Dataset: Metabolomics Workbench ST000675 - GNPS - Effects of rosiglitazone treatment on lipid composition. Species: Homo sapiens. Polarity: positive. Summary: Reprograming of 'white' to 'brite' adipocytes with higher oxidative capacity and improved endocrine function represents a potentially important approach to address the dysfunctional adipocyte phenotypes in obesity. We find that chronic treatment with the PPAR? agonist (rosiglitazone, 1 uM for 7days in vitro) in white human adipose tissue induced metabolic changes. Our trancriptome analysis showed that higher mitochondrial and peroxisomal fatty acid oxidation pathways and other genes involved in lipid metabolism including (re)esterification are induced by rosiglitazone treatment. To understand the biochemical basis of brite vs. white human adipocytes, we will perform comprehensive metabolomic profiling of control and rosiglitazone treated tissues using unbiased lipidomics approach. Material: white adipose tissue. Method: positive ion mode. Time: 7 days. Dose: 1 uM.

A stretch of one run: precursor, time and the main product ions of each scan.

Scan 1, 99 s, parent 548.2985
105.070 9
119.079 8
119.090 8
133.067 11
383.183 36
487.982 12
503.235 100
548.293 83

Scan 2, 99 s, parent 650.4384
133.089 3
155.071 4
177.111 3
309.279 34
417.230 6
431.192 6
633.413 27
641.929 60
650.439 100

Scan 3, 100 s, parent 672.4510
89.063 5
133.086 6
309.280 54
612.200 3
655.424 25
655.448 11
663.947 45
672.446 100

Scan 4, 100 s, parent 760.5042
133.088 23
287.161 10
309.275 86
375.204 22
505.109 6
751.965 24
751.994 71
760.513 100

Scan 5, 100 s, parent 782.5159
133.081 5
177.115 3
283.169 3
309.277 31
463.243 3
765.482 13
773.969 4
773.999 30
774.039 3
782.516 100

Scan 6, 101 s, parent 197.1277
113.035 19
113.948 12
154.979 9
197.128 100

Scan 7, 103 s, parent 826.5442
283.164 5
294.172 2
309.281 30
371.221 2
503.298 4
809.519 3
818.020 26
818.041 3
823.906 3
826.535 100

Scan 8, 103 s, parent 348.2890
98.987 26
113.061 12
176.989 29
253.001 42
254.986 17
331.008 100

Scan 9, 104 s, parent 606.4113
89.062 5
221.134 3
309.278 35
371.233 3
548.239 8
567.372 11
589.388 32
589.872 6
597.893 49
606.407 100

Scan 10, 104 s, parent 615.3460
59.061 1
59.067 5
283.257 3
331.173 3
415.259 10
459.169 2
555.136 7
606.910 15
615.344 100

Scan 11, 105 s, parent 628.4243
89.058 5
283.181 4
309.278 39
356.069 3
415.269 7
507.205 4
507.229 6
611.394 28
619.910 53
628.428 100

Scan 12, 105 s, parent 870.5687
177.112 4
309.280 36
327.203 8
719.257 4
862.047 23
870.567 100

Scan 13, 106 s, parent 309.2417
99.080 10
119.082 7
167.150 21
174.158 21
179.137 22
224.143 5
235.129 15
277.211 79
309.239 100

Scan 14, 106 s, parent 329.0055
98.983 65
174.992 30
176.989 14
250.998 7
252.994 32
329.002 100

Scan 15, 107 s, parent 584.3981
111.040 7
309.269 12
309.284 57
567.360 6
567.383 31
575.883 77
584.394 100

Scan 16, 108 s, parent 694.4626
177.101 3
184.074 2
199.098 5
283.181 2
291.258 5
309.278 31
514.230 6
579.536 34
685.952 28
694.462 100

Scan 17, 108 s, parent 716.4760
133.082 6
309.276 51
699.459 2
707.968 32
716.477 100

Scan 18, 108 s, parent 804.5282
133.082 2
177.111 3
239.146 2
309.278 34
787.505 7
795.999 3
796.029 20
804.534 100

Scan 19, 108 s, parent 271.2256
97.063 44
109.060 19
128.074 51
157.104 22
187.143 49
221.114 40
253.220 29
254.139 14
254.241 100
271.228 66

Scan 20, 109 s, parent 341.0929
152.065 9
167.079 12
182.075 3
341.096 100

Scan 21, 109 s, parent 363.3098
98.975 8
152.063 3
153.064 3
195.126 11
251.047 100
303.211 13
363.308 72

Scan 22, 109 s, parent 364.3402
151.098 4
156.136 7
179.081 6
251.043 19
252.045 15
329.189 3
329.239 11
329.271 8
347.195 3
364.340 100

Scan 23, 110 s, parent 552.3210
88.113 90
221.084 20
235.150 4
331.136 15
371.109 21
492.175 49
552.314 100

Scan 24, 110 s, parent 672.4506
89.060 4
133.086 5
309.277 65
415.246 13
655.416 8
655.462 17
663.924 6
663.940 27
672.457 100

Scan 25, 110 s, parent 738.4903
89.062 2
133.082 3
287.146 4
309.279 61
721.466 9
721.511 2
729.927 8
729.973 35
738.491 100

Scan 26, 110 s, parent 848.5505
177.113 3
283.180 3
309.259 4
309.278 12
463.249 8
484.276 4
804.412 7
840.007 3
840.041 19
848.554 100

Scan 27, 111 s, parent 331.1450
91.060 7
92.059 21
98.985 27
149.021 22
150.021 12
167.040 7
211.067 8
220.125 93
235.147 100
252.994 30

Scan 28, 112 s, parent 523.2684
59.064 100
59.070 38

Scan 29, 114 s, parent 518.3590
89.063 2
309.278 34
501.325 9
501.340 46
509.842 60
518.360 100

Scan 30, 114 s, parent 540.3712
89.065 6
133.084 8
247.242 4
265.244 6
309.280 72
470.316 10
473.271 5
523.351 69
531.860 49
540.373 100

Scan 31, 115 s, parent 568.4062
184.073 13
492.345 7
510.354 100
568.406 12

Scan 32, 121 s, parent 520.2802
171.117 4
257.054 5
283.112 5
313.119 23
369.185 5
433.156 6
447.191 47
503.258 100
520.282 13

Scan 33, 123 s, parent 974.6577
309.278 11
957.630 72
974.659 100

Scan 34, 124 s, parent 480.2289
207.029 29
223.065 57
281.050 100
297.079 40
362.150 11
371.109 42
429.094 19
445.125 16
463.135 22
480.235 41

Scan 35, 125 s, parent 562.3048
74.098 14
309.283 4
433.170 3
531.266 5
562.303 100

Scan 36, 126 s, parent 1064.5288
531.274 19
576.323 100
1047.690 4
1047.714 5
1064.518 9

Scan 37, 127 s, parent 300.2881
130.943 34
133.092 14
133.104 21
140.075 14
180.986 24
187.999 41
216.157 35
283.161 30
283.180 90
283.266 100

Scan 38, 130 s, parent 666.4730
309.270 5
309.286 15
331.188 7
553.246 8
624.359 7
631.415 20
631.439 100
649.213 5
649.370 9

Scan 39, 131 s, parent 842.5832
309.279 22
825.552 100
842.583 80

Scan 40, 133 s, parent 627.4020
97.079 1
267.006 1
554.231 1
610.245 13
610.283 6
627.407 100

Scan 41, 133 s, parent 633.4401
355.288 8
573.414 100
615.273 4
615.328 6

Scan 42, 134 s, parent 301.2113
127.081 6
132.933 18
133.102 3
180.976 61
241.041 24
301.211 100

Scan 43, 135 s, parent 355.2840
59.063 8
165.066 5
212.125 6
233.040 6
243.065 6
253.170 13
267.007 7
295.074 4
295.197 100
355.282 92

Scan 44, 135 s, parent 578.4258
119.087 40
133.063 13
134.069 10
237.165 26
264.139 8
309.136 28
309.281 18
413.193 7
533.288 100
543.387 90

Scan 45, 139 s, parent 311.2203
97.038 8
154.080 31
194.078 12
221.111 37
238.155 13
251.203 26
276.204 42
293.203 29
294.165 100

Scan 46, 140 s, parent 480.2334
117.067 10
207.029 21
223.065 14
281.050 33
297.085 19
361.169 15
362.164 7
371.099 11
439.318 6
480.230 100

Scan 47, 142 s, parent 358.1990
152.065 4
165.069 3
256.964 7
341.093 100

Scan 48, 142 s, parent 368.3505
88.113 60
150.036 12
219.165 24
219.176 42
327.229 100
333.279 5
350.212 9
351.207 14
351.259 19
368.351 52

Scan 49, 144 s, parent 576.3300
119.085 42
133.062 5
263.126 15
397.208 10
516.298 6
516.327 6
518.252 4
531.276 100
576.324 98

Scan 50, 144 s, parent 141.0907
55.021 26
81.072 13
83.094 5
84.083 19
97.065 100
99.983 12
100.111 20
141.093 78

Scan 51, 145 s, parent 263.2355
83.004 21
101.009 74
132.136 46
143.016 20
143.055 45
203.021 18
203.071 30
203.108 48
245.221 20
263.233 100

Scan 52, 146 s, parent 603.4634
101.104 3
321.207 98
339.218 9
395.180 6
543.349 7
603.466 100

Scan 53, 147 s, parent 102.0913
58.070 10
60.048 100
60.085 16
74.100 9
102.094 95

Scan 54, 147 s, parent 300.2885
57.070 8
130.940 19
133.085 12
187.998 8
195.106 9
199.070 12
265.213 25
283.171 24
283.221 17
300.293 100

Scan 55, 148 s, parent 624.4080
59.065 10
59.071 7
562.147 8
564.190 30
624.405 100

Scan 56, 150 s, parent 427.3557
83.086 4
137.090 11
157.102 12
165.089 100
205.119 20
303.236 16
309.217 82
345.291 26

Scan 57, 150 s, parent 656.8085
525.175 3
526.179 4
527.182 8
581.234 11
582.241 10
583.246 37
637.302 25
639.307 100
656.802 7

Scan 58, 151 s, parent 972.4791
525.179 4
581.239 21
637.301 100
654.329 31
972.476 24

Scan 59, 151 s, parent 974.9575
581.237 18
637.300 100
638.304 21
639.308 19
640.315 7
654.328 17
655.334 5
656.333 4
659.284 71
974.952 76

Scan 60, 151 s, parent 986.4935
581.238 14
637.299 100
654.330 22
682.357 99
986.491 50

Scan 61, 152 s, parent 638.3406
337.022 8
338.026 5
393.085 7
394.087 6
470.120 5
525.180 9
526.182 28
581.241 16
582.244 100

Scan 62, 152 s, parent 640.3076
339.031 3
394.088 1
395.092 3
526.186 3
527.184 7
528.189 10
583.246 14
584.246 41
623.316 3
640.311 100

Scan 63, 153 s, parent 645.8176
337.019 4
393.084 7
525.172 3
525.190 3
581.241 60
582.258 5
637.300 100

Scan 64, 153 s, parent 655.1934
337.022 3
525.179 7
526.181 10
581.240 19
582.243 36
637.302 29
638.304 100
639.311 3

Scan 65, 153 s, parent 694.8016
407.249 3
579.533 100
581.240 28
637.309 49
638.305 4
656.262 10
656.283 15
686.284 14
694.806 45

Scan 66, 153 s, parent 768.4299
132.138 96
581.232 5
637.300 12
659.302 5
738.350 6
768.432 100

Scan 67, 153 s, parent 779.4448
143.154 100
659.289 12
719.289 16
720.296 3
735.287 3
738.247 6
779.450 26

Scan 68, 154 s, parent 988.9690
583.238 10
637.306 22
638.316 5
639.319 13
659.284 99
682.353 88
683.374 5
684.380 4
988.971 100

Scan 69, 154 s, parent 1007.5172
88.113 6
525.195 4
581.233 15
637.303 100
638.313 9
654.308 7
654.334 15
659.280 8
724.408 82
1007.509 16

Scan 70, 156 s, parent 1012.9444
376.321 4
637.304 10
735.271 5
974.423 100
974.940 3
982.922 11
1012.948 48

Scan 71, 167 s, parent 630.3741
100.114 15
119.085 11
133.065 2
263.129 3
397.202 4
411.180 4
531.274 50
630.377 100

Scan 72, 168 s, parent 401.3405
59.065 18
88.113 25
89.119 9
296.957 15
297.033 10
297.102 11
341.094 100
341.243 17
384.170 10
401.341 64

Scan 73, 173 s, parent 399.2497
59.062 14
199.072 31
279.045 12
295.002 7
299.160 46
338.967 47
338.980 6
354.979 6
381.303 5
399.246 100

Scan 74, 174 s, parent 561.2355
128.951 10
395.005 36
498.972 100

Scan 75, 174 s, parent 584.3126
107.056 15
159.080 29
175.017 11
231.081 20
373.097 34
483.183 10
539.244 38
539.267 100
542.234 13
584.305 58

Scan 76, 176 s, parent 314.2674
91.055 91
92.059 47
149.022 80
150.023 100
159.116 28
279.236 62
279.272 28
281.044 37
297.188 28
297.238 38

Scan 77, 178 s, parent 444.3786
59.064 28
88.113 1
399.258 6
444.379 100

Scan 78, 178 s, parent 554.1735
207.031 11
223.064 27
266.996 21
281.055 46
297.083 26
355.069 73
371.095 100
445.122 4
491.976 5
537.150 14

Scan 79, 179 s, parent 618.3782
88.113 43
119.085 3
531.274 9
573.344 7
618.380 100

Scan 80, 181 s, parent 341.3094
59.062 31
102.090 20
137.106 23
152.063 34
165.072 19
198.151 22
240.118 18
247.057 49
279.088 20
341.307 100

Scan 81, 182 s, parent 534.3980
89.062 10
119.088 7
397.049 24
415.048 5
434.156 33
439.116 33
448.167 17
517.283 36
517.371 100

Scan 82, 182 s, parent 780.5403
309.276 14
393.299 11
521.376 6
763.525 100

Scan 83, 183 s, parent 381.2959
172.942 8
215.030 10
216.957 7
260.969 13
319.079 6
321.017 10
321.211 10
323.226 8
363.299 7
381.296 100

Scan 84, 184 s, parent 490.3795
100.113 3
111.044 6
199.095 10
283.263 3
473.150 14
473.346 100
473.382 5
490.374 21

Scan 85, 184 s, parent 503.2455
282.113 20
295.116 10
309.140 21
323.223 34
341.235 6
383.248 16
385.174 17
386.180 100
443.266 18
503.242 52

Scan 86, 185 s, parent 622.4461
133.084 17
283.257 19
351.313 13
527.213 21
562.182 16
586.123 22
587.342 5
605.424 95
605.453 6
622.442 100

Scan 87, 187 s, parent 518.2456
281.127 40
282.125 100
310.127 14
398.244 63
490.247 79

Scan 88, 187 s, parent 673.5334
329.243 100
367.280 14
389.255 3
613.498 4
673.533 60

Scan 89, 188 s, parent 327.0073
57.074 19
80.976 12
98.986 100
152.061 16
168.058 17
174.986 47
174.998 43
215.026 85
251.001 56

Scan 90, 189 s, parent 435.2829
165.022 9
181.949 5
310.282 12
400.323 41
417.326 21
435.285 100

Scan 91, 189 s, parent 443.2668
309.211 39
323.228 100
341.240 5
383.251 14
383.280 8
408.254 11

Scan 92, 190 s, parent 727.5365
309.214 19
323.227 14
383.252 16
443.270 19
522.388 3
607.487 14
607.506 5
667.518 100
692.486 9
727.535 20

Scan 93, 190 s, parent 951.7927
309.281 4
607.479 27
656.478 8
667.521 100
891.511 3
891.792 10
951.779 47

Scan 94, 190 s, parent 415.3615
88.117 6
119.092 3
123.082 3
151.078 30
191.111 9
205.130 5
309.277 100
330.251 4

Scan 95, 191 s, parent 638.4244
59.064 11
516.108 1
526.180 1
526.200 1
580.392 1
582.236 7
621.289 1
621.328 1
638.427 100

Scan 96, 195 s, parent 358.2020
135.089 4
152.062 5
165.071 4
229.041 12
256.962 14
323.186 4
341.092 100
358.207 7

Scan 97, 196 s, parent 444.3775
59.061 58
132.140 17
175.917 100
315.173 27

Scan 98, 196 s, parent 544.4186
309.278 56
310.282 100
499.362 55

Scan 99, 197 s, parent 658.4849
227.127 7
367.208 21
385.222 30
453.357 9
467.372 11
469.352 7
483.378 9
623.449 21
641.320 36
658.490 100

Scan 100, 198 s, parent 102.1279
58.068 10
60.048 88
60.084 15
74.099 6
102.129 100

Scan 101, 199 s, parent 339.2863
59.063 4
98.978 10
158.997 24
181.090 5
219.011 6
219.023 6
232.969 8
256.958 8
279.063 6
339.286 100

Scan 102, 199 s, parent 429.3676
59.064 28
102.131 37
165.089 23
341.022 22
429.367 100

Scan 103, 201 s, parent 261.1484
98.975 100
99.980 14
139.994 6
141.008 11
158.996 18
159.999 11
160.034 18
201.065 20

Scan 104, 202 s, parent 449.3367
59.063 69
291.186 8
449.330 100

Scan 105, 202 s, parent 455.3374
73.027 3
309.287 9
414.274 27
455.335 100

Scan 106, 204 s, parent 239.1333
84.081 13
105.037 38
127.052 28
128.029 16
155.046 22
163.076 100
170.080 19
197.091 35
197.127 33
222.136 21

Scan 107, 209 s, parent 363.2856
149.021 6
198.976 5
242.949 16
251.044 11
258.950 8
259.021 10
274.883 4
280.155 6
280.204 5
363.289 100

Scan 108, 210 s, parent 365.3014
84.083 4
185.043 3
245.078 5
264.134 6
282.102 3
282.212 4
305.049 7
306.218 4
323.206 4
365.303 100

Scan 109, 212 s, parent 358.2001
149.025 4
152.064 7
229.034 7
256.967 4
341.093 100

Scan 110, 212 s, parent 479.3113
88.077 21
88.116 100

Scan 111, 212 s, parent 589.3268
59.064 18
589.325 100

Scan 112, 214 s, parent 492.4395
102.128 29
251.043 13
307.111 21
363.170 37
363.193 5
419.219 4
419.242 8
475.193 8
475.297 56
492.440 100

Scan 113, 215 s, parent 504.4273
165.095 11
309.278 11
321.270 10
427.329 6
427.344 15
428.362 100
446.358 5
446.376 37
469.382 8
504.432 59

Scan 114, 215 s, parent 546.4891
83.097 31
100.111 86
323.225 31
335.300 100
385.261 37
446.366 27
486.254 29
486.370 38
529.381 30
546.495 50

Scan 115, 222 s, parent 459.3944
59.064 58
69.046 98
459.389 100

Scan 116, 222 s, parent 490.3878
100.114 87
149.020 12
204.986 3
306.213 4
490.383 100

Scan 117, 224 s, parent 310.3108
101.061 4
183.185 5
209.129 4
223.105 6
237.112 5
250.081 6
265.182 4
293.179 27
293.208 8
310.311 100

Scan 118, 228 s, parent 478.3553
88.114 100
311.294 15
428.358 4
460.385 12
461.384 9
